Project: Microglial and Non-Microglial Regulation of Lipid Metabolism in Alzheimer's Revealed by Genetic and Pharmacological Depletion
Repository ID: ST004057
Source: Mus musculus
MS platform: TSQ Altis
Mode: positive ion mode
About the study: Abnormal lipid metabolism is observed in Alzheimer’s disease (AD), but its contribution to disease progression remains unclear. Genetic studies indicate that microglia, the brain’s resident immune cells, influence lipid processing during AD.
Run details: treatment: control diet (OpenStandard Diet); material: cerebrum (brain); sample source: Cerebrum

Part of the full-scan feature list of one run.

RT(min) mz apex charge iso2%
0.53 574.4 8.6e4 - -
0.53 856.1 6.1e4 - -
0.55 757.6 3.8e5 1 -
0.55 502.4 1.6e5 - -
0.55 608.0 9.3e4 - -
0.57 715.6 3.4e5 - -
0.57 977.5 1.7e5 - -
0.57 976.6 9.0e4 - -
0.57 570.5 8.7e4 - -
0.57 715.0 8.1e4 - -
0.57 978.8 6.2e4 - -
0.58 788.6 6.9e5 - -
0.58 746.5 2.2e5 - -
0.58 874.3 2.0e5 - -
0.58 745.7 1.8e5 - -
0.58 973.0 1.4e5 - -
0.58 973.6 8.9e4 1 -
0.60 814.6 6.9e5 - -
0.60 659.4 4.0e5 - -
0.60 658.5 3.3e5 - -
0.60 941.8 2.0e5 1 -
0.60 941.0 1.9e5 - -
0.60 657.4 1.4e5 - -
0.60 614.3 1.2e5 - -
0.60 613.4 8.8e4 - -
0.60 615.1 7.9e4 - -
0.60 882.7 7.6e4 - -
0.60 880.3 6.4e4 - -
0.60 554.9 6.4e4 - -
0.62 555.4 2.7e5 - -
0.62 808.6 1.5e5 - -
0.62 881.0 1.0e5 - -
0.62 612.4 6.8e4 - -
0.62 639.7 6.7e4 - -
0.63 724.4 8.3e5 1 -
0.63 723.5 4.0e5 - -
0.63 848.5 3.9e5 - -
0.63 601.5 3.0e5 1 -
0.63 804.6 2.7e5 1 -
0.63 669.4 2.3e5 - -
